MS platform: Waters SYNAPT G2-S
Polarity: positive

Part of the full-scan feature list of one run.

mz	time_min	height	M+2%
197.9088	4.67	2.4e2	-
263.9037	4.67	1.9e2	-
100.9569	4.75	3.2e3	-
269.9146	4.75	4.9e2	-
270.9070	4.75	4.7e2	-
185.9270	4.75	3.8e2	-
217.8861	4.75	3.4e2	-
357.8371	4.75	2.9e2	-
101.9570	4.75	2.6e2	-
116.9619	4.75	2.3e2	-
145.9546	4.75	2.2e2	-
127.9670	4.75	2.0e2	-
158.9615	4.81	1.2e3	-
286.9207	4.81	9.6e2	-
296.1822	4.81	8.1e2	-
273.1674	4.81	7.3e2	-
124.9644	4.81	6.5e2	-
246.8953	4.81	4.8e2	-
375.1980	4.81	3.4e2	-
207.9857	4.81	2.6e2	-
184.8851	4.87	1.7e3	-
126.9717	4.87	1.4e3	-
223.9065	4.87	5.8e2	-
172.9770	4.87	5.7e2	-
230.8897	4.87	3.6e2	-
239.9572	4.87	3.0e2	-
273.8882	4.87	2.6e2	-
193.9477	4.87	1.9e2	-
201.8645	4.87	1.4e2	-
301.0751	4.95	6.7e2	-
116.9734	4.95	5.8e2	-
177.1270	4.95	5.1e2	-
493.2598	4.95	3.8e2	-
181.9869	4.95	2.7e2	-
234.9432	4.95	2.5e2	-
117.9349	5.01	1.2e3	-
405.2445	5.01	8.3e2	-
111.9686	5.01	6.7e2	-
213.9225	5.01	6.1e2	-
166.9586	5.01	4.6e2	-
140.9613	5.01	4.3e2	-
261.1302	5.01	3.3e2	-
357.8447	5.01	3.2e2	-
288.9222	5.01	2.9e2	-
236.1674	5.01	2.8e2	-
287.9163	5.01	2.7e2	-
311.2565	5.01	2.6e2	-
121.9575	5.01	1.8e2	-
167.9175	5.08	2.0e3	-
156.8901	5.08	1.3e3	-
125.9863	5.08	9.4e2	-
125.9647	5.08	3.6e2	-
236.9386	5.14	1.8e3	-
161.0964	5.14	7.8e2	-
227.8842	5.14	5.4e2	-
291.8595	5.14	5.1e2	-
270.8869	5.14	3.8e2	-
119.0893	5.14	2.0e2	-
165.9210	5.14	1.5e2	-
290.8580	5.22	1.4e3	-
191.9328	5.22	7.9e2	-
133.0648	5.22	5.9e2	-
124.9560	5.22	5.8e2	-
103.9559	5.22	5.7e2	-
222.9619	5.22	3.9e2	-
258.8862	5.22	3.6e2	-
206.9472	5.22	2.5e2	-
247.8836	5.22	2.5e2	-
178.1228	5.22	2.3e2	-
308.8679	5.22	2.2e2	-
104.9543	5.22	2.2e2	-
116.9512	5.22	2.1e2	-
158.0026	5.22	2.1e2	-
138.9637	5.28	5.9e2	-
523.3064	5.28	5.5e2	-
100.9321	5.28	2.9e2	-
219.8978	5.28	2.8e2	-
317.8502	5.28	2.3e2	-
262.8580	5.28	2.2e2	-
105.9628	5.28	2.1e2	-
310.9361	5.28	1.8e2	-
113.9401	5.28	1.8e2	-
197.9161	5.34	7.5e2	-
136.9315	5.34	5.2e2	-
213.1093	5.34	5.0e2	-
188.9380	5.34	4.5e2	-
263.9033	5.34	2.8e2	-
255.8793	5.34	2.1e2	-
243.8991	5.34	2.1e2	-
151.9224	5.42	1.8e3	-
117.9597	5.42	1.4e3	-
140.9937	5.42	5.8e2	-
225.9116	5.42	4.2e2	-
221.0761	5.42	3.0e2	-
210.9404	5.42	2.8e2	-
296.9052	5.42	2.3e2	-
157.8909	5.42	1.8e2	-
142.9663	5.47	8.1e2	-
213.8883	5.47	5.7e2	-
288.9180	5.47	4.2e2	-
